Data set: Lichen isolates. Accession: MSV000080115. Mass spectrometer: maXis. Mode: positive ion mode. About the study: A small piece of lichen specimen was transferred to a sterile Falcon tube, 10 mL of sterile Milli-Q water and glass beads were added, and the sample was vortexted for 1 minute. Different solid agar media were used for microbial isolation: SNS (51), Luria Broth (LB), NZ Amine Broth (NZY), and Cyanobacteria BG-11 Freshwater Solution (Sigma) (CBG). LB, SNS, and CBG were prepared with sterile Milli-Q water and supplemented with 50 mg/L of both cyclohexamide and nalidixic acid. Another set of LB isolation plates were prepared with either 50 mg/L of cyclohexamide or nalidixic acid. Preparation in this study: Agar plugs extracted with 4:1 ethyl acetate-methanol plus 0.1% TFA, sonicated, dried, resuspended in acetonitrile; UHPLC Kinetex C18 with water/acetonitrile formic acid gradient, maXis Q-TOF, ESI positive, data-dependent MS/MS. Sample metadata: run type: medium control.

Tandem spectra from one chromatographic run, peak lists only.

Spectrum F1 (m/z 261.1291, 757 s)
m/z	Abund
99.0438	84
109.0094	80
137.0983	111
225.9055	71
259.1689	125
261.1286	999

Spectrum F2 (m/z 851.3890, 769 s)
m/z	Abund
187.8652	72
349.4153	88
382.9610	77
436.1081	75
437.1920	999
438.1978	260
735.7467	83
766.7252	74
807.9995	128
809.0219	98

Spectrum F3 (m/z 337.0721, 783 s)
m/z	Abund
164.9374	36
181.0778	41
197.9742	48
241.1810	71
245.8782	37
255.2634	46
275.8817	32
279.2437	40
312.0191	36
337.0748	999

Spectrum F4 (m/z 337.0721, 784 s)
m/z	Abund
147.8828	30
173.0220	30
186.1207	30
236.8678	29
241.1806	35
272.7762	33
321.2909	30
325.6761	30
330.0764	31
337.0736	999

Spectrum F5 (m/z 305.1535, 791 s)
m/z	Abund
154.1612	63
202.8882	76
220.9110	61
229.9171	66
237.7385	68
245.1296	88
246.0029	70
300.6801	70
303.1377	269
305.1549	999

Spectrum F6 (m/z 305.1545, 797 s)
m/z	Abund
172.0757	69
180.8891	84
195.0447	79
207.0657	98
216.8945	67
226.8852	64
242.2093	101
263.9052	104
298.1971	69
305.1573	999

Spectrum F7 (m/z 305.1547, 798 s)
m/z	Abund
149.0303	96
165.1316	98
204.8575	77
224.1024	83
227.8813	114
231.7646	79
232.0343	79
237.1373	96
281.9264	173
305.1560	999

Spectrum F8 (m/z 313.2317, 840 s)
m/z	Abund
64.9141	916
149.0954	770
155.1115	999
212.1543	978
237.1884	749
243.0648	791
272.1716	832
307.6920	936
311.2318	832

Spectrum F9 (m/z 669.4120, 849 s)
m/z	Abund
69.9207	80
187.0126	106
217.0119	78
318.2909	102
334.1975	82
456.7982	84
528.2050	100
603.0735	92
623.3493	88
669.4192	999

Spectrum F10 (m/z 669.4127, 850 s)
m/z	Abund
145.0477	85
288.9217	44
332.7976	48
355.2133	58
371.2388	49
376.1483	44
588.2861	48
616.6777	52
621.4516	45
669.4167	999

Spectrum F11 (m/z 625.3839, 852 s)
m/z	Abund
129.9893	68
133.0915	80
226.9503	71
335.2123	80
345.8745	74
489.4736	74
510.3793	118
543.6523	73
607.6846	69
625.3895	999

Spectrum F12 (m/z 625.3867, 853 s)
m/z	Abund
70.9444	43
186.0797	39
226.9566	37
235.1216	63
237.0758	37
423.1541	37
470.4330	50
605.0676	41
607.9547	48
625.3900	999

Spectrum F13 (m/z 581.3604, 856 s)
m/z	Abund
184.1087	43
187.0940	45
218.0802	49
336.4165	44
494.2593	54
516.9435	50
520.7381	43
548.8352	56
576.9150	46
581.3636	999

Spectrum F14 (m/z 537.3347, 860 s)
m/z	Abund
158.9677	88
202.0530	88
273.1449	100
364.9958	97
382.9655	102
396.1010	100
413.1635	90
431.7347	103
461.1132	82
537.3378	999

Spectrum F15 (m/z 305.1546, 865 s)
m/z	Abund
51.9589	62
149.0247	116
216.1771	87
230.8629	77
243.8819	67
281.2300	62
287.2768	62
303.1405	44
303.2331	60
305.1572	999

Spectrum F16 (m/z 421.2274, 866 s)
m/z	Abund
160.0109	80
200.2098	89
267.2983	83
285.8277	87
301.1466	83
321.1421	181
330.8186	87
358.2588	90
419.1862	101
421.2319	999

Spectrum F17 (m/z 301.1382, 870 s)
m/z	Abund
85.9946	91
98.8806	98
113.1248	80
127.8382	83
136.9469	82
207.1286	78
210.0635	94
234.9845	76
299.1616	160
301.1413	999

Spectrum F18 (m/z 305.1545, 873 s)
m/z	Abund
134.1203	58
149.0252	64
151.1319	85
172.9724	58
219.9804	60
261.2189	61
263.1881	77
277.2091	60
302.2771	58
305.1574	999

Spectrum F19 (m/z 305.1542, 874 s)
m/z	Abund
67.0727	63
74.9252	67
115.9709	67
149.0253	140
163.1074	62
225.8822	75
248.0680	70
266.3166	70
289.7008	74
305.1565	999

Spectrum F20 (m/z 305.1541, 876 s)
m/z	Abund
149.0252	162
184.1764	49
199.9705	38
205.0402	50
225.9000	43
226.2801	36
237.0121	44
273.8986	37
280.8696	43
305.1566	999

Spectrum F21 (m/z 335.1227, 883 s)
m/z	Abund
125.0162	67
199.1548	64
217.1993	80
224.1114	92
266.2284	60
294.2439	70
295.1561	70
333.1858	137
333.2298	90
335.1251	999

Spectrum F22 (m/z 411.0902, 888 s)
m/z	Abund
232.8232	19
241.7694	22
247.0340	19
281.8941	19
322.6693	19
353.2801	18
361.2820	18
366.1443	18
409.1602	19
411.0928	999

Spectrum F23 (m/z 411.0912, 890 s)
m/z	Abund
55.0035	20
224.0726	15
226.8550	17
259.9751	17
261.7527	17
317.2012	16
357.1886	17
364.7709	25
396.0489	25
411.0926	999

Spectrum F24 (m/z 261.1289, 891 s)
m/z	Abund
47.0478	47
72.9008	45
93.0112	52
113.1206	61
146.0347	53
185.7761	48
243.1425	70
249.7319	74
251.9258	50
261.1302	999

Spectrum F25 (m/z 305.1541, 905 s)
m/z	Abund
149.0223	108
167.0381	85
188.1270	51
208.1809	40
261.8974	45
262.9066	43
265.0829	43
289.0499	44
303.1502	65
305.1570	999

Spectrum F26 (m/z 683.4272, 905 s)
m/z	Abund
134.8701	76
159.9626	65
246.1119	62
332.2673	67
349.1954	87
387.2218	79
417.9663	72
505.7543	67
580.0881	78
683.4331	999

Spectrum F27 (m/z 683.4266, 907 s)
m/z	Abund
132.9930	53
173.0769	66
226.9539	52
297.8808	57
343.1191	64
348.9987	57
405.1714	54
625.1086	64
681.2015	56
683.4315	999

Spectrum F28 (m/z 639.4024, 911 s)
m/z	Abund
199.0932	118
250.9601	58
293.8789	69
349.1812	54
368.9685	53
375.2458	67
437.8851	54
595.0595	54
636.4170	91
639.4094	999

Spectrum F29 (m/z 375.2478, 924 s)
m/z	Abund
107.9751	67
115.0531	47
131.1017	48
315.1631	56
316.1622	44
352.7048	45
373.1360	47
373.1835	45
373.2426	54
375.2511	999

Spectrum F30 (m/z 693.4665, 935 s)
m/z	Abund
129.9851	89
309.2828	103
350.9388	90
413.2360	90
550.4780	114
599.4872	87
650.9791	92
666.3849	116
691.4399	94
693.4737	999

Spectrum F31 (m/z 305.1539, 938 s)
m/z	Abund
94.0372	31
115.9772	31
116.0865	33
118.0743	37
149.0640	32
245.0799	40
288.1510	47
290.9688	37
298.3690	39
305.1571	999

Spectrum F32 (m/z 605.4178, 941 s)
m/z	Abund
226.9478	70
335.1361	73
336.9129	81
495.8355	62
528.3731	89
533.0270	66
570.3410	63
580.8557	70
587.7692	102
605.4208	999

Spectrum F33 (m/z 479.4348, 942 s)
m/z	Abund
189.0455	66
199.1013	72
225.1414	94
322.3153	90
421.3502	77
422.3730	102
461.4308	299
462.4269	122
477.4310	82
479.4373	999

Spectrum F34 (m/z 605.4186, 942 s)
m/z	Abund
169.0498	75
399.0090	78
473.1309	82
475.1071	75
535.5435	83
570.3458	91
587.4412	77
602.4076	93
602.5737	99
605.4229	999

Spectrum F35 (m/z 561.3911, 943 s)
m/z	Abund
123.0832	63
295.7959	76
303.2914	64
376.9322	64
411.1143	62
461.6641	93
477.2312	69
559.3248	59
559.3893	105
561.3961	999

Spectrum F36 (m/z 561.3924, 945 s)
m/z	Abund
127.8968	55
209.0868	44
265.1190	46
292.9139	46
306.8687	45
421.3878	63
427.2712	56
463.7663	45
559.4092	45
561.3954	999

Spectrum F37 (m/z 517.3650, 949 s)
m/z	Abund
162.0285	51
226.9545	42
348.9688	48
379.9095	45
383.9586	50
439.2809	44
458.1979	44
476.7529	47
515.3381	65
517.3674	999

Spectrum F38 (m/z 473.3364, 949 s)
m/z	Abund
111.0009	131
132.8438	124
216.9411	102
243.9375	120
303.1596	108
303.2428	99
328.2310	118
368.2153	102
371.1735	102
473.3382	999

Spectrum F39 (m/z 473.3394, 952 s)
m/z	Abund
119.0867	44
213.1185	40
226.9594	42
236.8654	53
313.8647	46
335.8811	49
372.6563	43
405.1406	40
471.3350	67
473.3446	999

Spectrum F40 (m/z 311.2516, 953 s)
m/z	Abund
192.0188	47
193.0599	46
200.1876	66
221.1690	61
222.1572	55
224.2045	50
308.0002	48
309.1310	103
309.2030	999
309.3465	66

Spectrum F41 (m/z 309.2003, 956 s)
m/z	Abund
111.0389	82
145.9770	95
149.0227	77
173.8714	82
205.8561	78
221.1494	75
266.7908	73
307.1836	87
307.2108	80
309.2023	999

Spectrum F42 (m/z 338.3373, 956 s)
m/z	Abund
80.9080	281
135.1063	254
167.2152	216
175.9641	216
185.1771	216
234.7530	221
303.3065	486
321.3151	211
335.0420	335
338.3422	999

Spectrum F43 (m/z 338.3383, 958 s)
m/z	Abund
138.1352	305
184.1656	328
237.2327	313
239.1672	648
240.1230	458
269.0419	404
303.3020	343
321.3143	336
336.3183	351
338.3411	999

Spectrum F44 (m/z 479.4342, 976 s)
m/z	Abund
169.0862	169
206.1388	108
226.1393	139
322.3343	139
401.8772	110
421.3619	185
423.3705	129
461.4267	212
462.4195	196
479.4390	999

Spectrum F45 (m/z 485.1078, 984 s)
m/z	Abund
197.0399	20
296.1658	24
300.1593	22
339.8312	21
356.2682	34
364.7558	19
411.0822	22
478.3799	24
482.8080	40
485.1125	999

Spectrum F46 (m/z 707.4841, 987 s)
m/z	Abund
158.9677	111
226.9493	159
295.6970	73
336.9793	84
337.1377	76
346.8014	76
500.8972	80
642.4357	93
705.3907	84
707.4886	999

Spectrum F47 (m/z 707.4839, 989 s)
m/z	Abund
189.0461	55
295.2766	56
363.1960	55
378.8251	54
563.5127	77
568.4953	74
664.8252	52
704.5264	60
705.9799	66
707.4928	999

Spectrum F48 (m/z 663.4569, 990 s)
m/z	Abund
184.8877	97
217.0883	101
226.9531	107
233.1793	103
243.9381	107
252.8622	105
415.9763	105
443.0612	122
481.0880	105
663.4640	999

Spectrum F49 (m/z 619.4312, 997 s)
m/z	Abund
226.9636	27
263.1682	30
277.1822	27
395.1225	27
420.3015	35
430.9321	28
465.4649	29
555.3448	28
558.4024	30
619.4384	999

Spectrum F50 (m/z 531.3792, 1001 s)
m/z	Abund
140.0459	27
140.9424	29
226.9440	27
317.9570	34
332.1955	32
341.0617	34
473.0624	32
484.5161	28
527.4685	29
531.3849	999

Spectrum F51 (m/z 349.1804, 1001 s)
m/z	Abund
180.8128	76
214.9613	76
216.9121	82
239.7592	76
259.0359	72
282.9380	70
347.1758	84
349.1818	999

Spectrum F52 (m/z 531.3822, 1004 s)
m/z	Abund
197.9801	16
226.9493	15
241.1297	18
353.8199	14
390.4019	15
475.3835	15
484.8232	15
528.2235	18
529.6791	15
531.3852	999

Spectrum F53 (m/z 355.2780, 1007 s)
m/z	Abund
109.0988	89
111.1142	81
159.9728	74
239.1552	72
253.2130	76
277.0562	72
315.2701	91
316.1406	77
346.2896	72
355.2815	999

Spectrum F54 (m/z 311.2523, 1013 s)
m/z	Abund
53.0361	44
203.9073	53
222.1552	64
239.8608	45
275.2011	43
291.2371	47
308.0938	48
309.1299	105
309.1891	45
311.2545	999

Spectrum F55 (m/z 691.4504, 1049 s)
m/z	Abund
158.9621	89
218.9203	78
226.9629	89
240.9068	79
284.8180	88
424.7569	88
434.2729	83
486.9061	78
549.4861	101
691.4520	999

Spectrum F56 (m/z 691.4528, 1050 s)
m/z	Abund
115.0765	62
265.9657	65
289.9206	53
430.9144	59
441.9592	53
549.4725	77
584.8926	53
623.3585	54
689.4288	56
691.4575	999

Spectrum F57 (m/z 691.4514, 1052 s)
m/z	Abund
168.1377	82
216.9120	90
309.2688	79
347.0919	80
423.1917	69
629.0016	71
634.8505	94
689.4604	100
689.7061	71
691.4596	999

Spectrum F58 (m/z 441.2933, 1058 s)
m/z	Abund
135.0067	88
169.1223	87
267.0116	85
326.1179	69
339.2333	70
342.7763	93
371.1638	95
438.2325	70
439.3850	70
441.2978	999

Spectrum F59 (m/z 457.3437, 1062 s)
m/z	Abund
151.1122	77
309.1465	64
318.9872	69
391.1373	90
393.2184	79
427.8189	66
438.4435	73
455.2820	191
455.3198	94
457.3499	999

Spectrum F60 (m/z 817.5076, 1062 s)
m/z	Abund
156.1546	84
174.0841	74
243.0713	64
301.1258	68
306.2104	98
318.3867	78
399.2115	999
400.2115	321
401.2088	125
775.4808	74
